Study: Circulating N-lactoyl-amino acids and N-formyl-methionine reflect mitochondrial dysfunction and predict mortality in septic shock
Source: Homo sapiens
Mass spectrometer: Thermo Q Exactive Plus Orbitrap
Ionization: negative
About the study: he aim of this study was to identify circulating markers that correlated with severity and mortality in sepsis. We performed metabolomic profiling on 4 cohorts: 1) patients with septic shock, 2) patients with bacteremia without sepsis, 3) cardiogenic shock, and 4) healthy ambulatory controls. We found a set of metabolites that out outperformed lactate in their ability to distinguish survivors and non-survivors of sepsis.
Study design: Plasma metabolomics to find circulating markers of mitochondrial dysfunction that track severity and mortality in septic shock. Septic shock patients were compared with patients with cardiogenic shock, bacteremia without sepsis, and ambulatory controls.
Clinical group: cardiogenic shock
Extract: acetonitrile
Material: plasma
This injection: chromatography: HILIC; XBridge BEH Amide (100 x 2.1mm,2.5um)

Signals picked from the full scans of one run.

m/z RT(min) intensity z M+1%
392.932 4.05 6.0e4 - -
250.981 4.05 6.0e4 - -
465.137 4.05 4.9e4 - -
153.030 4.05 4.5e4 - -
452.888 4.05 4.5e4 - -
148.040 4.05 3.9e4 - -
135.971 4.05 3.5e4 - -
172.958 4.05 3.4e4 - -
239.059 4.07 8.2e5 - -
243.018 4.07 7.5e5 - -
319.000 4.07 6.3e5 - -
131.035 4.07 5.9e5 - -
487.113 4.07 5.5e5 - -
116.050 4.07 4.8e5 - -
320.997 4.07 4.3e5 - -
303.012 4.07 4.0e5 - -
277.015 4.07 3.9e5 - -
407.172 4.07 3.7e5 - -
119.947 4.07 3.0e5 - -
241.056 4.07 2.9e5 - -
376.958 4.07 2.8e5 - -
147.030 4.07 2.7e5 - -
378.955 4.07 2.2e5 - -
225.065 4.07 2.1e5 - -
545.072 4.07 1.9e5 - -
204.080 4.07 1.8e5 - -
142.066 4.07 1.6e5 - -
378.241 4.07 9.1e4 - -
398.104 4.07 5.6e4 - -
204.030 4.07 5.2e4 - -
541.266 4.09 8.4e5 - -
188.056 4.09 5.1e5 - -
335.116 4.09 4.4e5 - -
429.154 4.09 4.2e5 - -
285.085 4.09 4.0e5 - -
235.045 4.09 2.5e5 - -
853.833 4.09 2.1e5 - -
209.067 4.09 1.8e5 - -
424.151 4.11 7.3e5 - -
367.151 4.11 6.9e5 - -
147.045 4.11 5.6e5 - -
360.077 4.11 5.5e5 - -
263.092 4.11 5.0e5 - -
277.074 4.11 3.8e5 - -
246.978 4.11 1.8e5 - -
207.077 4.13 5.6e5 - -
328.140 4.13 5.5e5 - -
428.157 4.13 5.1e5 - -
246.075 4.13 3.4e5 - -
207.058 4.13 2.3e5 - -
148.980 4.13 1.5e5 - -
343.044 4.13 1.3e5 - -
154.012 4.13 1.3e5 - -
146.061 4.13 1.1e5 - -
156.013 4.13 1.1e5 - -
356.070 4.14 8.0e5 - -
89.484 4.14 7.9e5 - -
88.568 4.14 7.7e5 - -
93.039 4.14 6.0e5 - -
74.024 4.14 5.1e5 - -
222.030 4.14 4.6e5 - -
118.031 4.14 2.9e5 - -
243.968 4.14 2.3e5 - -
399.113 4.14 2.3e5 - -
291.996 4.14 2.1e5 - -
925.719 4.14 1.7e5 - -
296.043 4.16 4.9e5 - -
293.033 4.16 4.8e5 - -
146.983 4.16 4.0e5 - -
185.076 4.16 3.4e5 - -
114.024 4.16 3.1e5 - -
174.037 4.16 3.1e5 - -
217.012 4.16 2.7e5 - -
227.032 4.16 2.6e5 - -
165.069 4.16 1.5e5 - -
146.966 4.16 1.2e5 - -
89.032 4.18 6.0e5 - -
89.018 4.18 5.8e5 - -
104.044 4.18 4.3e5 - -
206.074 4.18 2.3e5 - -
245.064 4.18 2.0e5 - -
270.975 4.20 3.6e5 - -
152.884 4.20 1.1e5 - -
187.001 4.20 1.1e5 - -
157.087 4.20 8.7e4 - -
288.986 4.22 5.9e5 - -
269.979 4.22 1.3e5 - -
112.999 4.22 1.1e5 - -
92.006 4.24 2.8e5 - -
287.990 4.24 1.8e5 - -
221.006 4.24 1.7e5 - -
173.057 4.24 1.1e5 - -
135.027 4.24 9.7e4 - -
149.993 4.24 8.1e4 - -
143.071 4.24 7.1e4 - -
229.048 4.24 6.5e4 - -
129.019 4.26 4.7e5 - -
212.090 4.26 3.3e5 - -
331.033 4.26 2.0e5 - -
99.009 4.26 1.6e5 - -
190.072 4.26 1.5e5 - -
192.998 4.26 1.5e5 - -
210.932 4.26 1.5e5 - -
116.072 4.26 1.1e5 - -
242.101 4.26 9.2e4 - -
186.077 4.26 8.7e4 - -
200.061 4.28 6.9e5 - -
204.067 4.28 6.3e5 - -
296.073 4.28 4.8e5 - -
203.071 4.28 1.1e5 - -
193.009 4.28 1.0e5 - -
317.039 4.28 9.8e4 - -
289.986 4.28 7.8e4 - -
144.045 4.28 6.9e4 - -
143.046 4.30 8.3e5 - -
91.051 4.30 5.4e5 - -
147.066 4.30 1.5e5 - -
152.033 4.30 1.4e5 - -
599.224 4.30 1.4e5 - -
623.268 4.30 1.4e5 1 34
244.059 4.30 8.5e4 - -
166.984 4.30 8.0e4 - -
115.051 4.30 7.9e4 - -
125.036 4.30 7.0e4 - -
153.030 4.32 5.0e5 - -
301.021 4.32 4.5e5 1 13
265.044 4.32 3.4e5 1 12
253.108 4.32 2.6e5 - -
781.813 4.32 1.9e5 - -
306.058 4.32 1.7e5 - -
103.015 4.32 1.7e5 - -
487.132 4.32 1.2e5 - -
383.024 4.32 9.3e4 - -
328.040 4.32 9.2e4 - -
156.965 4.32 9.0e4 - -
783.810 4.32 6.8e4 - -
407.068 4.32 5.9e4 - -
157.050 4.32 4.5e4 - -
211.020 4.32 4.3e4 - -
178.062 4.32 2.9e4 - -
126.905 4.34 1.6e5 - -
325.065 4.34 1.5e5 - -
165.019 4.34 1.2e5 - -
200.104 4.34 8.3e4 - -
347.047 4.34 6.0e4 - -
745.837 4.34 4.8e4 - -
99.958 4.34 3.7e4 - -
233.155 4.34 3.6e4 - -
91.030 4.36 4.8e5 - -
240.975 4.36 4.3e5 - -
427.085 4.36 2.1e5 - -
242.972 4.36 1.3e5 - -
446.980 4.36 1.3e5 - -
929.859 4.36 1.3e5 - -
449.068 4.36 1.2e5 - -
294.113 4.36 1.1e5 2 44
384.080 4.36 9.1e4 - -
322.978 4.36 9.0e4 - -
298.933 4.36 7.4e4 - -
309.668 4.36 5.9e4 - -
417.101 4.36 5.7e4 - -
300.930 4.36 5.6e4 - -
299.044 4.36 4.3e4 - -
589.232 4.36 3.6e4 - -
219.951 4.36 3.5e4 - -
197.969 4.36 3.3e4 - -
140.010 4.38 8.3e5 - -
389.021 4.38 4.3e5 - -
139.026 4.38 3.5e5 - -
184.013 4.38 2.7e5 - -
97.005 4.38 2.6e5 - -
96.021 4.38 2.4e5 - -
254.080 4.38 2.0e5 - -
367.039 4.38 1.9e5 - -
204.998 4.38 1.7e5 - -
312.109 4.38 1.7e5 - -
265.019 4.38 1.7e5 - -
84.951 4.38 1.2e5 - -
539.250 4.38 1.0e5 - -
244.082 4.38 7.4e4 - -
369.004 4.38 6.8e4 - -
300.952 4.38 6.7e4 - -
595.027 4.38 6.6e4 - -
267.994 4.38 6.3e4 - -
471.024 4.38 6.2e4 - -
122.000 4.38 6.0e4 - -
268.990 4.38 5.9e4 - -
161.008 4.38 5.2e4 - -
344.959 4.38 4.7e4 - -
161.992 4.38 4.4e4 - -
186.987 4.38 4.2e4 - -
404.995 4.38 4.0e4 - -
304.016 4.38 3.7e4 - -
429.025 4.38 3.7e4 - -
217.052 4.40 7.7e5 1 6
220.062 4.40 1.8e5 - -
216.056 4.40 1.7e5 - -
244.094 4.40 1.2e5 - -
613.360 4.40 9.0e4 - -
154.062 4.40 7.1e4 - -
219.066 4.40 5.6e4 - -
129.092 4.40 4.9e4 - -
141.023 4.40 4.8e4 - -
308.983 4.40 4.5e4 - -
265.075 4.40 4.2e4 - -
203.093 4.40 3.8e4 - -
287.001 4.40 3.4e4 - -
280.070 4.40 3.4e4 - -
108.020 4.40 2.8e4 - -
138.023 4.42 3.8e5 - -
158.082 4.42 2.8e5 - -
216.088 4.42 2.6e5 - -
247.063 4.42 1.6e5 - -
176.994 4.42 1.3e5 - -
325.040 4.42 1.1e5 - -
261.029 4.42 8.1e4 - -
347.022 4.42 7.5e4 - -
144.030 4.42 6.7e4 - -
223.009 4.42 5.4e4 - -
178.991 4.42 4.7e4 - -
195.982 4.42 4.1e4 - -
404.981 4.42 3.8e4 - -
159.028 4.42 3.5e4 - -
222.013 4.42 3.3e4 - -
94.972 4.42 2.9e4 - -
127.040 4.42 2.5e4 - -
212.090 4.44 4.4e5 1 7
194.906 4.44 2.4e5 - -
170.080 4.44 1.8e5 - -
219.077 4.44 1.1e5 - -
195.064 4.44 1.1e5 - -
252.083 4.44 1.1e5 - -
106.041 4.44 7.8e4 - -
225.113 4.44 5.9e4 - -
174.077 4.44 5.8e4 - -
132.868 4.44 5.0e4 - -
195.906 4.44 4.0e4 - -
138.988 4.44 3.8e4 - -
155.108 4.44 3.6e4 - -
76.959 4.44 3.4e4 - -
233.103 4.44 2.9e4 - -
320.914 4.44 2.7e4 - -
103.004 4.46 7.3e5 - -
213.088 4.46 1.3e5 - -
200.043 4.46 6.8e4 - -
294.094 4.46 4.9e4 - -
210.075 4.46 3.0e4 - -
143.991 4.46 2.9e4 - -
196.983 4.46 2.7e4 - -
214.070 4.46 2.5e4 - -
118.969 4.48 1.8e5 - -
146.082 4.48 1.4e5 - -
212.023 4.48 1.2e5 - -
181.037 4.48 7.2e4 - -
262.955 4.48 6.8e4 - -
280.979 4.48 5.6e4 - -
238.968 4.48 4.8e4 - -
181.014 4.48 4.0e4 - -
262.929 4.48 3.8e4 - -
182.013 4.48 2.8e4 - -
116.972 4.50 4.9e5 - -
152.996 4.50 3.2e5 - -
204.971 4.50 1.6e5 - -
263.012 4.50 1.3e5 - -
381.152 4.50 1.2e5 - -
328.984 4.50 1.1e5 - -
218.020 4.50 1.1e5 - -
222.937 4.50 1.0e5 - -
282.156 4.50 8.4e4 - -
286.974 4.50 8.2e4 - -
220.945 4.50 6.6e4 - -
345.015 4.50 5.7e4 - -
253.119 4.50 5.4e4 - -
304.940 4.50 5.1e4 - -
351.177 4.50 4.8e4 - -
410.988 4.50 4.8e4 - -
198.976 4.50 4.8e4 - -
270.942 4.50 4.5e4 - -
302.948 4.50 4.2e4 - -
260.078 4.50 3.7e4 - -
387.026 4.50 3.4e4 - -
280.104 4.50 3.3e4 - -
267.091 4.50 3.2e4 - -
352.946 4.50 3.0e4 - -
136.040 4.50 2.8e4 - -
133.051 4.52 5.4e5 - -
222.135 4.52 3.4e5 1 9
283.078 4.52 3.4e5 1 9
124.002 4.52 2.7e5 - -
211.082 4.52 2.4e5 - -
249.079 4.52 2.2e5 - -
223.020 4.52 2.1e5 - -
172.958 4.52 1.9e5 - -
279.089 4.52 1.5e5 - -
311.116 4.52 1.3e5 - -
165.077 4.52 1.2e5 - -
220.083 4.52 1.2e5 - -
201.054 4.52 7.3e4 - -
248.082 4.52 5.9e4 - -
233.057 4.52 5.9e4 - -
227.129 4.52 5.4e4 - -
252.089 4.52 5.2e4 - -
194.067 4.52 5.1e4 - -
264.086 4.52 5.0e4 - -
255.035 4.52 4.4e4 - -
278.093 4.52 3.8e4 - -
215.129 4.52 3.8e4 - -
369.134 4.54 4.1e5 - -
137.036 4.54 3.6e5 - -
300.112 4.54 3.5e5 - -
93.046 4.54 9.2e4 - -
337.126 4.54 7.5e4 - -
157.037 4.54 7.3e4 - -
117.929 4.54 6.4e4 - -
87.020 4.54 6.1e4 - -
126.056 4.54 4.2e4 - -
119.045 4.54 3.9e4 - -
152.033 4.54 3.5e4 - -
155.033 4.54 3.2e4 - -
74.025 4.56 5.4e5 - -
150.040 4.56 4.7e5 - -
230.047 4.56 4.2e5 1 7
206.002 4.56 3.5e5 - -
142.051 4.56 3.3e5 1 8
173.026 4.56 2.9e5 - -
188.036 4.56 2.9e5 - -
319.077 4.56 2.7e5 - -
100.041 4.56 1.7e5 - -
138.017 4.56 1.6e5 - -
207.999 4.56 1.3e5 - -
233.021 4.56 1.3e5 - -
173.994 4.56 1.2e5 - -
270.039 4.56 1.1e5 - -
198.038 4.56 1.1e5 - -
322.009 4.56 1.0e5 - -
155.046 4.56 9.5e4 - -
312.050 4.56 8.7e4 - -
176.057 4.56 8.2e4 - -
172.030 4.56 7.2e4 - -
232.026 4.56 6.7e4 - -
167.046 4.56 5.5e4 - -
176.036 4.56 5.3e4 - -
352.043 4.56 4.4e4 - -
193.036 4.56 4.3e4 - -
157.012 4.56 4.0e4 - -
394.053 4.56 4.0e4 - -
336.012 4.56 3.9e4 - -
239.093 4.56 3.9e4 - -
94.030 4.56 3.6e4 - -
288.006 4.56 3.4e4 - -
140.035 4.56 3.1e4 - -
149.041 4.56 3.0e4 - -
763.914 4.58 3.6e5 1 20
199.059 4.58 2.2e5 - -
145.014 4.58 1.9e5 - -
201.989 4.58 1.2e5 - -
340.125 4.58 1.0e5 - -
285.094 4.58 9.4e4 - -
175.039 4.58 8.4e4 - -
371.149 4.58 8.4e4 - -
120.997 4.58 8.2e4 - -
790.933 4.58 7.8e4 - -
290.068 4.58 5.1e4 - -
102.020 4.60 4.9e5 - -
260.023 4.60 3.5e5 - -
222.098 4.60 3.3e5 - -
82.030 4.60 2.7e5 - -
282.005 4.60 1.5e5 - -
147.030 4.60 1.5e5 - -
365.120 4.60 1.4e5 - -
172.062 4.60 1.1e5 - -
194.046 4.60 1.1e5 - -
148.002 4.60 9.2e4 - -
221.053 4.60 8.4e4 - -
727.938 4.60 8.4e4 - -
527.286 4.60 7.4e4 - -
367.136 4.60 6.6e4 - -
200.986 4.60 4.8e4 - -
213.113 4.60 4.6e4 - -
196.994 4.60 4.5e4 - -
226.033 4.60 4.4e4 - -
310.107 4.60 3.6e4 - -
368.977 4.60 3.4e4 - -
227.005 4.60 3.2e4 - -
255.088 4.62 3.5e5 - -
147.066 4.62 2.0e5 - -
259.013 4.62 1.8e5 - -
171.041 4.62 1.3e5 - -
302.661 4.62 9.1e4 - -
132.030 4.62 7.9e4 - -
303.669 4.62 7.2e4 - -
134.865 4.62 2.7e4 - -
99.007 4.64 5.6e5 - -
181.009 4.64 4.7e5 - -
246.981 4.64 2.9e5 - -
157.025 4.64 2.6e5 - -
94.981 4.64 2.4e5 - -
100.986 4.64 1.6e5 - -
156.053 4.64 1.6e5 - -
113.036 4.64 1.4e5 - -
